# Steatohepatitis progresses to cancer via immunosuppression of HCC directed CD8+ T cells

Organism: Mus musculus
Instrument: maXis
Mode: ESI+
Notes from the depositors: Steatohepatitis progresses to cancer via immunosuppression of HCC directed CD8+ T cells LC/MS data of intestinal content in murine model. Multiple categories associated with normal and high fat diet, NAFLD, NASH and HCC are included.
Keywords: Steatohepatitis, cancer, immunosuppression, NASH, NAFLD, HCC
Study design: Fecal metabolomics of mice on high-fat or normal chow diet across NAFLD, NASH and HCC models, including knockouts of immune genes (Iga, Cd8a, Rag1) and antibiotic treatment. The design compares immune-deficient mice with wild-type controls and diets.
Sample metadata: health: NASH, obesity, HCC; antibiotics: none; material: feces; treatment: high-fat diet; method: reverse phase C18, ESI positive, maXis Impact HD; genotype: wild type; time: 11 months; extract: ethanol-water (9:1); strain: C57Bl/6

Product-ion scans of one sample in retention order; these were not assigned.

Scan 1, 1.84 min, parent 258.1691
{"peaks": {"86.098": 7431, "87.101": 600, "116.072": 359, "131.120": 793, "142.097": 329, "155.976": 558, "158.095": 528, "173.984": 500, "175.119": 1296, "182.130": 362, "183.113": 817, "197.128": 305, "198.114": 1100, "211.111": 301, "214.154": 464, "242.150": 808, "258.169": 9999}}

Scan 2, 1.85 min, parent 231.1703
{"peaks": {"84.083": 773, "86.098": 1579, "87.099": 490, "99.035": 327, "100.079": 348, "102.970": 283, "116.074": 654, "118.088": 893, "120.064": 316, "129.100": 621, "132.100": 665, "143.012": 272, "147.112": 294, "149.093": 251, "160.985": 305, "175.116": 425, "185.042": 261, "185.167": 446, "187.147": 523, "189.131": 305, "199.096": 479, "204.015": 272, "209.083": 316, "213.106": 446, "214.147": 1056, "215.081": 305, "217.140": 240, "231.168": 9999}}

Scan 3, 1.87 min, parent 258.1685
{"peaks": {"86.098": 9999, "94.064": 590, "98.979": 859, "114.956": 626, "116.074": 644, "126.045": 662, "128.111": 537, "143.117": 662, "150.965": 554, "155.977": 859, "158.095": 572, "159.094": 572, "173.987": 1842, "175.039": 680, "175.119": 2182, "177.012": 590, "182.129": 680, "183.105": 751, "189.127": 859, "195.013": 912, "196.066": 608, "198.110": 984, "208.107": 823, "215.137": 590, "225.134": 572, "228.143": 554, "242.147": 1199, "258.166": 3828}}

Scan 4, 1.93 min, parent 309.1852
{"peaks": {"86.098": 9999, "87.101": 939, "173.130": 1372, "175.119": 1786, "187.144": 2661, "201.124": 481, "215.139": 2876, "216.143": 506, "269.123": 472, "287.136": 455, "300.180": 1510, "300.680": 525, "304.161": 843, "309.185": 8656}}

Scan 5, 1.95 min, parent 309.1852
{"peaks": {"86.098": 9999, "87.101": 933, "147.115": 501, "173.127": 1998, "175.119": 1479, "187.143": 2961, "201.123": 585, "215.138": 3789, "216.141": 690, "247.244": 413, "269.123": 561, "287.137": 1080, "300.183": 760, "300.681": 585, "302.147": 961, "304.164": 1199, "309.184": 9062}}

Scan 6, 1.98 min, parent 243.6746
{"peaks": {"86.097": 9999, "101.068": 3335, "102.055": 4482, "110.025": 3219, "112.034": 3105, "116.069": 3678, "116.972": 3105, "118.943": 3105, "146.021": 3678, "147.113": 9081, "147.148": 4598, "155.968": 4369, "166.086": 3448, "175.118": 9429, "177.955": 6437, "181.127": 3794, "185.100": 3335, "185.172": 6780, "192.138": 4482, "199.148": 6437, "204.035": 3105, "208.064": 3564, "210.084": 3678, "213.164": 3219, "214.016": 3678, "227.130": 8506, "237.126": 3105, "242.080": 4828}}

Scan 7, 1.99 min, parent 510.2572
{"peaks": {"136.076": 9896, "137.080": 797, "181.098": 3466, "183.115": 1163, "210.123": 522, "219.138": 452, "264.132": 582, "275.102": 1340, "292.129": 9999, "293.132": 1422, "347.193": 458, "391.200": 3979, "492.251": 506, "510.257": 8310}}

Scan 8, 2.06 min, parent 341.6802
{"peaks": {"86.098": 4445, "87.099": 290, "110.072": 1188, "143.117": 219, "171.113": 509, "181.109": 258, "207.087": 200, "212.093": 189, "229.116": 251, "246.144": 221, "252.105": 362, "267.106": 435, "276.132": 221, "306.120": 594, "318.672": 525, "319.169": 638, "319.685": 184, "324.128": 654, "341.680": 9999}}

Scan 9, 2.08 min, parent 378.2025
{"peaks": {"100.076": 915, "116.071": 2481, "120.084": 551, "136.076": 9975, "137.081": 927, "150.057": 940, "181.095": 514, "209.091": 1003, "217.135": 1278, "218.114": 752, "227.100": 739, "235.150": 677, "246.107": 514, "247.075": 514, "263.072": 576, "263.139": 6166, "264.135": 1654, "279.137": 1954, "280.134": 627, "281.157": 677, "310.987": 489, "321.224": 489, "335.162": 1128, "355.186": 865, "358.145": 840, "359.155": 614, "361.178": 1504, "378.200": 9999}}

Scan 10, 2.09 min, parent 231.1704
{"peaks": {"100.077": 2490, "116.072": 1102, "120.083": 1020, "130.056": 939, "147.099": 939, "167.951": 1183, "169.144": 1388, "170.061": 1061, "184.043": 939, "184.093": 1061, "185.071": 1183, "185.988": 1142, "186.041": 898, "188.070": 776, "191.018": 939, "193.043": 449, "197.050": 1061, "207.015": 2041, "212.090": 1632, "214.139": 3427, "228.139": 980, "229.031": 735, "231.169": 9999}}

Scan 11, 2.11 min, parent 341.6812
{"peaks": {"86.097": 9999, "87.100": 2595, "110.072": 8066, "131.077": 2872, "145.059": 2209, "156.075": 3479, "167.086": 2265, "173.071": 2595, "175.117": 5798, "182.083": 2320, "185.091": 2320, "200.137": 3094, "224.090": 2484, "229.118": 2595, "246.080": 2651, "246.098": 2431, "252.109": 4308, "255.146": 3590, "263.122": 4419, "301.058": 2431, "310.122": 2651, "318.119": 3424, "320.143": 2928, "326.145": 2761, "328.124": 2376, "339.146": 3590, "339.698": 6627, "341.680": 3535}}

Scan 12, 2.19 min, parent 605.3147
{"peaks": {"147.078": 388, "171.076": 549, "189.089": 441, "210.086": 452, "229.153": 9018, "230.160": 969, "245.123": 366, "272.122": 1109, "290.133": 517, "316.184": 818, "332.147": 635, "359.166": 581, "360.147": 581, "377.173": 603, "412.197": 474, "429.224": 474, "501.822": 398, "569.301": 592, "602.253": 506, "602.326": 624, "603.321": 646, "605.313": 9999}}

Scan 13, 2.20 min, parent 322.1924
{"peaks": {"86.099": 4702, "112.116": 2178, "130.088": 1732, "133.032": 1387, "135.092": 1485, "141.064": 1683, "149.099": 1782, "173.135": 1387, "182.080": 1782, "196.060": 1435, "201.072": 2178, "212.103": 1435, "213.135": 1980, "213.160": 1980, "224.112": 1435, "238.187": 1485, "241.077": 1683, "272.136": 1534, "274.088": 3020, "277.088": 1931, "295.087": 1337, "302.985": 1337, "303.226": 1584, "304.165": 1980, "313.692": 1584, "317.935": 1387, "319.095": 1534, "322.192": 9999}}

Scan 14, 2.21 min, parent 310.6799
{"peaks": {"81.072": 618, "86.097": 692, "120.082": 9999, "121.084": 1102, "135.121": 417, "136.076": 477, "147.120": 477, "172.108": 410, "175.119": 793, "177.107": 538, "205.099": 484, "265.252": 477, "303.169": 410, "310.680": 3003}}

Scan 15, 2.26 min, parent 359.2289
{"peaks": {"86.098": 9999, "116.071": 1278, "118.084": 1028, "126.060": 827, "132.104": 1028, "136.076": 1228, "151.038": 877, "159.082": 1103, "160.001": 852, "166.045": 802, "169.193": 777, "182.960": 877, "183.112": 1028, "199.070": 927, "201.124": 1780, "202.129": 802, "205.999": 777, "214.160": 877, "225.119": 852, "228.136": 4760, "229.116": 4812, "242.148": 8998, "246.139": 1780, "247.145": 802, "335.151": 877, "342.205": 2230, "357.193": 1278, "359.227": 9848}}

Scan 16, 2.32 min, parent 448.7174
{"peaks": {"116.068": 345, "120.083": 630, "132.082": 1324, "145.061": 349, "147.112": 830, "159.091": 3501, "160.099": 517, "170.060": 2408, "171.065": 476, "185.128": 385, "214.096": 608, "294.183": 558, "301.133": 871, "332.128": 349, "431.688": 771, "432.195": 975, "439.715": 345, "440.206": 8412, "440.705": 1542, "441.198": 1166, "441.709": 499, "446.254": 390, "446.747": 395, "448.717": 9999}}

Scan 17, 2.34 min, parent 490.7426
{"peaks": {"86.097": 3159, "120.083": 4450, "121.084": 751, "147.111": 698, "172.073": 995, "173.127": 7641, "174.133": 1082, "187.113": 680, "201.124": 5707, "212.068": 785, "229.092": 803, "231.096": 698, "257.092": 1117, "259.108": 820, "271.126": 680, "271.148": 733, "274.133": 873, "294.058": 855, "320.146": 715, "331.161": 715, "347.199": 751, "348.659": 715, "390.685": 4311, "391.191": 1483, "447.240": 820, "462.197": 1030, "488.268": 890, "490.746": 9999}}

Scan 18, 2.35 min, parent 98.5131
{"peaks": {"80.039": 2071, "87.007": 9999, "95.013": 1953, "96.010": 1538}}

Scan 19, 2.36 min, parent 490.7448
{"peaks": {"86.099": 3104, "120.084": 6083, "129.102": 3042, "157.104": 4841, "169.103": 2235, "173.127": 4408, "176.123": 2297, "201.119": 3104, "212.937": 3541, "231.170": 3042, "244.144": 3042, "269.132": 2235, "302.183": 2173, "309.741": 2546, "335.064": 2297, "348.190": 5216, "364.654": 2359, "372.699": 3415, "376.158": 2235, "385.145": 2670, "390.688": 9999, "404.086": 2297, "478.706": 3229, "481.734": 3850, "482.234": 6083, "482.688": 2421, "488.271": 5650, "489.208": 3850}}

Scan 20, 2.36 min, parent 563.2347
{"peaks": {"120.083": 1091, "148.079": 975, "170.059": 1021, "173.128": 1137, "175.084": 928, "184.100": 765, "203.105": 812, "228.080": 765, "234.124": 1091, "262.120": 1391, "297.062": 975, "329.153": 1230, "333.154": 1160, "343.098": 765, "386.198": 788, "433.971": 788, "448.535": 1207, "458.273": 859, "507.494": 1021, "523.180": 788, "523.257": 9999, "523.752": 5102, "524.252": 1160, "533.604": 859, "537.278": 765, "544.321": 1160, "547.156": 765, "551.714": 835}}

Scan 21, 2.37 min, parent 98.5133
{"peaks": {"77.999": 3914, "87.007": 5215, "96.010": 9999}}

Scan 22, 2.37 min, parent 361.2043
{"peaks": {"86.097": 1241, "101.072": 538, "120.081": 3806, "158.096": 1780, "160.112": 489, "175.119": 815, "176.108": 1202, "177.103": 755, "205.096": 662, "215.113": 943, "221.128": 9999, "222.130": 1315, "232.142": 835, "249.122": 3708, "250.125": 577, "306.140": 408, "310.679": 948, "328.199": 499, "345.226": 770, "352.200": 635, "352.701": 449, "361.204": 4331}}

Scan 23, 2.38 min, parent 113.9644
{"peaks": {"90.945": 888, "96.013": 1158, "110.977": 926, "113.965": 9999}}

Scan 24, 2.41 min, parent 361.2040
{"peaks": {"86.098": 846, "120.082": 3029, "158.095": 945, "175.117": 584, "176.108": 793, "177.102": 817, "215.114": 867, "221.128": 9999, "222.132": 1005, "232.138": 444, "249.123": 3999, "250.127": 722, "306.144": 630, "310.678": 1144, "311.183": 558, "345.224": 831, "352.200": 601, "361.205": 5122}}

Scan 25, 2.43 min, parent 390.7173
{"peaks": {"86.096": 1182, "110.070": 1728, "116.070": 1556, "120.078": 2363, "129.102": 4582, "147.083": 980, "147.115": 1527, "165.111": 1239, "166.051": 1066, "173.128": 9999, "183.149": 1700, "189.122": 3054, "201.125": 3083, "255.150": 980, "261.154": 1153, "272.157": 1153, "279.130": 1268, "283.183": 1153, "301.115": 1355, "314.124": 1066, "321.086": 1210, "333.147": 1182, "354.138": 1095, "373.170": 1037, "376.207": 1210, "379.223": 1095, "388.207": 1182, "389.196": 1815}}

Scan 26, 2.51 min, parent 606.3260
{"peaks": {"110.074": 843, "120.082": 1612, "140.057": 1067, "173.135": 893, "186.091": 2010, "210.107": 893, "218.112": 1116, "233.164": 2805, "245.075": 918, "257.122": 2158, "258.135": 843, "261.161": 1141, "287.186": 1116, "318.177": 893, "328.163": 1067, "333.108": 819, "346.176": 1340, "389.229": 1315, "416.676": 1116, "426.198": 1092, "489.238": 1067, "492.222": 868, "526.845": 819, "545.181": 819, "603.307": 2333, "604.291": 3723, "604.325": 1787, "606.319": 9999}}

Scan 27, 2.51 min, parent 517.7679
{"peaks": {"86.097": 1138, "87.093": 423, "120.082": 657, "133.063": 1103, "156.105": 423, "169.137": 423, "172.091": 446, "178.131": 657, "205.087": 411, "213.088": 458, "230.114": 9999, "231.116": 1983, "290.038": 481, "303.158": 446, "343.197": 610, "354.153": 598, "370.032": 423, "372.078": 481, "386.476": 469, "398.169": 469, "403.217": 693, "482.200": 657, "490.592": 575, "498.491": 587, "508.495": 458, "511.245": 411, "515.292": 1279}}

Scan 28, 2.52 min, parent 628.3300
{"peaks": {"126.063": 429, "127.090": 628, "155.083": 1916, "186.124": 1597, "187.055": 474, "187.073": 947, "187.104": 1520, "214.123": 826, "243.133": 826, "284.123": 2907, "285.125": 771, "299.166": 441, "300.150": 727, "302.093": 507, "397.205": 639, "405.236": 418, "415.221": 9999, "416.214": 2081, "497.231": 694, "618.447": 418, "624.859": 584, "625.325": 573, "626.815": 1618, "628.328": 8500}}

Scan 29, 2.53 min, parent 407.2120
{"peaks": {"84.046": 1057, "84.082": 449, "101.072": 361, "102.056": 456, "120.081": 1500, "129.104": 468, "136.076": 3486, "137.081": 373, "145.097": 392, "147.111": 1228, "201.124": 443, "202.087": 1297, "246.125": 848, "247.108": 1961, "248.109": 949, "274.120": 487, "294.179": 3501, "295.187": 443, "384.862": 437, "393.252": 1588, "398.209": 7602, "398.705": 4431, "399.207": 1272, "403.157": 766, "404.148": 969, "405.122": 354, "405.147": 595, "407.212": 9999}}

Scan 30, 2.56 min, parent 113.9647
{"peaks": {"81.012": 691, "90.948": 2247, "100.943": 663, "113.965": 9999}}

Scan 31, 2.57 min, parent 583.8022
{"peaks": {"84.083": 842, "127.087": 859, "136.077": 875, "160.092": 825, "186.123": 2644, "199.177": 808, "214.118": 774, "244.168": 2458, "245.125": 774, "251.149": 791, "253.088": 1128, "262.168": 724, "286.130": 623, "292.125": 657, "396.007": 623, "452.226": 673, "458.912": 724, "472.237": 690, "477.253": 741, "498.497": 623, "510.054": 757, "524.238": 690, "564.253": 1145, "574.748": 791, "577.802": 774, "580.827": 859, "581.220": 724, "583.804": 9999}}

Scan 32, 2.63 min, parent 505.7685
{"peaks": {"86.098": 3833, "110.071": 1204, "120.083": 1817, "136.078": 1744, "145.060": 1278, "152.081": 1523, "167.074": 1130, "173.094": 1254, "181.098": 1229, "219.133": 1867, "242.150": 1572, "243.118": 1204, "256.130": 1720, "258.148": 1572, "268.165": 1376, "283.173": 1621, "302.917": 1155, "358.212": 1278, "359.211": 1424, "368.195": 2949, "386.204": 2925, "387.209": 1155, "387.228": 1351, "433.746": 1499, "480.229": 1400, "496.755": 1916, "497.256": 1278, "505.769": 9999}}

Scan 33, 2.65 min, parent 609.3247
{"peaks": {"119.051": 278, "136.076": 3706, "137.079": 299, "173.127": 424, "181.060": 305, "181.098": 1900, "182.133": 204, "183.114": 403, "187.104": 250, "200.142": 369, "201.128": 961, "202.085": 525, "219.132": 470, "264.135": 579, "275.101": 742, "292.129": 4807, "293.131": 378, "312.153": 284, "318.200": 659, "391.197": 1970, "392.199": 241, "492.246": 531, "591.307": 336, "609.322": 9999}}

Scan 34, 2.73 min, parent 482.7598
{"peaks": {"86.095": 4865, "147.113": 1555, "159.094": 3344, "169.138": 1791, "170.061": 2635, "185.093": 1318, "187.144": 7874, "213.087": 1250, "213.164": 1858, "215.139": 9999, "244.169": 3411, "262.148": 1284, "272.167": 1925, "280.114": 2230, "283.208": 1419, "304.162": 1385, "328.230": 2027, "353.670": 1318, "357.155": 1284, "409.213": 2263, "417.201": 2736, "425.221": 2094, "445.212": 1960, "450.170": 1351, "473.766": 1689, "479.771": 1892, "480.276": 1385, "482.759": 4594}}

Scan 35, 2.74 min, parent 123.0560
{"peaks": {"88.028": 1199, "98.955": 822, "100.024": 719, "113.963": 1335, "123.057": 9999}}

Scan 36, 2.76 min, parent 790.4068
{"peaks": {"110.062": 863, "156.068": 1700, "157.068": 888, "169.101": 990, "181.057": 1548, "204.087": 1294, "213.124": 1954, "215.098": 1015, "226.117": 1523, "231.135": 9999, "261.077": 1218, "281.111": 1117, "299.124": 2030, "317.143": 1167, "350.081": 964, "423.114": 914, "462.152": 939, "488.829": 1041, "566.734": 914, "599.651": 939, "603.178": 1041, "632.308": 1117, "677.227": 888, "717.410": 1649, "729.682": 964, "786.870": 1193, "787.376": 1371, "790.406": 3984}}

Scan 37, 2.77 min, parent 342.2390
{"peaks": {"84.046": 477, "86.098": 3613, "135.883": 795, "139.009": 434, "168.029": 477, "174.116": 477, "186.128": 448, "188.077": 462, "196.017": 491, "197.106": 549, "211.140": 1315, "229.154": 8700, "230.154": 1041, "233.078": 564, "241.045": 462, "242.185": 477, "254.119": 549, "255.140": 477, "260.134": 592, "273.125": 766, "274.153": 448, "296.983": 520, "297.137": 448, "305.086": 520, "321.086": 592, "324.225": 535, "332.668": 838, "342.237": 9999}}

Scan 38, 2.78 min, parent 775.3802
{"peaks": {"186.125": 4670, "187.133": 1898, "189.079": 1752, "201.129": 1313, "204.089": 1350, "214.118": 1642, "216.102": 1277, "223.077": 1131, "239.136": 1678, "260.128": 1788, "299.159": 1277, "302.120": 1131, "327.191": 1095, "327.215": 1387, "333.019": 1204, "343.062": 1204, "349.417": 1313, "412.151": 1387, "425.276": 1496, "430.974": 1167, "505.910": 1313, "506.978": 1277, "548.971": 1241, "601.144": 1095, "657.759": 1241, "758.346": 1095, "771.823": 1387, "775.379": 9999}}

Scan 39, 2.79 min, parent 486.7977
{"peaks": {"86.098": 4577, "102.057": 3034, "137.087": 2189, "143.115": 2339, "157.102": 1891, "185.162": 3283, "203.074": 1791, "213.161": 2785, "214.157": 2339, "219.115": 2588, "257.114": 2488, "258.125": 2140, "263.108": 2986, "286.065": 1791, "312.228": 2986, "325.122": 1741, "340.274": 1841, "347.030": 1741, "368.217": 1990, "373.218": 1741, "374.223": 1791, "406.091": 1791, "437.465": 1791, "461.247": 1841, "480.496": 2239, "484.258": 3283, "485.258": 2488, "486.800": 9999}}

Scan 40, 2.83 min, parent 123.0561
{"peaks": {"79.053": 651, "80.051": 496, "89.939": 326, "100.033": 341, "113.965": 2372, "123.056": 9999}}

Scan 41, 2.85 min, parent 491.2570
{"peaks": {"86.096": 2405, "120.080": 3037, "129.107": 2320, "173.131": 2489, "183.147": 1730, "184.110": 1898, "214.100": 2109, "229.153": 4895, "234.111": 1645, "242.095": 1730, "245.105": 1603, "361.717": 2785, "363.189": 1941, "419.863": 2236, "432.252": 1941, "438.244": 1941, "442.281": 1561, "444.685": 1645, "460.981": 2068, "462.260": 2068, "468.957": 1645, "482.262": 3923, "482.762": 1730, "488.232": 1898, "488.275": 2363, "489.243": 2700, "489.736": 2868, "491.258": 9999}}

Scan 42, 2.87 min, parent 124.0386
{"peaks": {"84.962": 723, "100.024": 553, "105.045": 426, "108.039": 702, "113.966": 1128, "124.040": 9999}}

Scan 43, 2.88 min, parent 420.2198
{"peaks": {"120.082": 1483, "127.088": 1105, "129.107": 552, "130.068": 712, "130.087": 1496, "147.116": 1279, "155.079": 654, "162.090": 2834, "215.142": 538, "231.170": 668, "243.200": 538, "247.154": 668, "263.134": 610, "273.123": 770, "285.181": 581, "288.139": 1540, "295.186": 727, "301.117": 668, "351.416": 567, "356.185": 1294, "393.247": 552, "411.708": 2311, "412.210": 1774, "413.220": 1294, "417.916": 843, "418.231": 857, "418.653": 625, "420.221": 9999}}

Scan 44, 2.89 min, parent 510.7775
{"peaks": {"129.101": 3023, "131.114": 2048, "176.865": 2194, "179.135": 1706, "185.053": 2487, "187.107": 4193, "199.147": 2438, "203.096": 1658, "212.106": 1609, "213.099": 1609, "213.123": 9999, "231.130": 1561, "245.106": 1609, "255.113": 2535, "264.184": 1706, "268.122": 1609, "298.208": 3121, "312.191": 2487, "315.998": 1755, "326.211": 1609, "391.193": 1658, "418.224": 1561, "420.734": 1561, "493.238": 1706, "504.274": 2438, "506.020": 1609, "507.535": 1999, "508.234": 2974}}

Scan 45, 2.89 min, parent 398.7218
{"peaks": {"88.041": 2261, "104.054": 4643, "115.053": 3034, "116.075": 4403, "117.068": 2202, "120.080": 9999, "129.106": 3034, "130.086": 3569, "139.057": 2202, "147.112": 5118, "158.060": 2024, "159.093": 8155, "191.112": 2322, "215.988": 2142, "216.133": 3393, "218.151": 2857, "229.153": 4345, "232.114": 3213, "244.133": 3393, "306.160": 2618, "325.676": 3213, "326.198": 2797, "360.691": 4345, "381.205": 2976, "381.699": 5000, "386.149": 2915, "387.045": 2083, "398.718": 8867}}

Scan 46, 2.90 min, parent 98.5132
{"peaks": {"78.001": 1410, "87.007": 9999, "96.010": 4316}}

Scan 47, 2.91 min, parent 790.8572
{"peaks": {"120.082": 937, "187.105": 889, "188.072": 793, "203.074": 1250, "216.096": 1587, "236.110": 817, "244.090": 4375, "285.118": 865, "286.132": 1034, "369.730": 745, "418.169": 841, "435.025": 1009, "490.276": 793, "549.216": 961, "556.334": 817, "560.318": 1274, "565.597": 937, "578.940": 865, "587.260": 769, "643.250": 841, "645.144": 1081, "700.856": 841, "771.227": 937, "774.396": 1274, "782.878": 793, "788.404": 769, "788.909": 889, "790.861": 9999}}

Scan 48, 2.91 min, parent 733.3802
{"peaks": {"153.107": 837, "156.065": 765, "159.096": 2057, "171.079": 742, "187.072": 1172, "200.149": 814, "213.115": 2009, "214.137": 1220, "231.135": 9999, "239.103": 1005, "262.250": 765, "299.124": 2942, "300.139": 789, "317.121": 1124, "369.122": 742, "390.186": 765, "417.078": 814, "434.168": 814, "444.208": 1148, "537.449": 742, "543.182": 837, "598.150": 814, "638.707": 814, "647.485": 742, "648.863": 814, "696.357": 765, "729.829": 1889, "730.375": 1483}}

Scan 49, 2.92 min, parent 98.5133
{"peaks": {"86.008": 8547, "87.006": 4546, "96.012": 9999}}

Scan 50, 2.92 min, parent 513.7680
{"peaks": {"86.100": 959, "103.057": 478, "120.081": 6767, "121.087": 910, "129.102": 332, "130.088": 291, "147.112": 278, "199.072": 299, "213.126": 366, "215.139": 345, "216.095": 677, "218.146": 395, "245.135": 299, "267.149": 1753, "268.150": 382, "295.142": 1500, "296.153": 361, "402.168": 282, "404.207": 332, "440.232": 324, "505.266": 906, "510.774": 378, "510.913": 303, "513.769": 9999}}

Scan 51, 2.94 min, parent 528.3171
{"peaks": {"84.083": 189, "86.098": 1691, "110.073": 630, "129.105": 269, "130.087": 317, "147.114": 383, "177.100": 199, "195.088": 496, "199.180": 368, "205.093": 247, "214.121": 184, "223.155": 199, "227.179": 601, "245.110": 157, "251.150": 325, "262.138": 334, "263.139": 160, "308.174": 349, "324.143": 167, "342.158": 286, "358.688": 257, "359.193": 211, "415.239": 344, "427.245": 191, "455.243": 366, "522.300": 153, "526.794": 170, "528.317": 9999}}
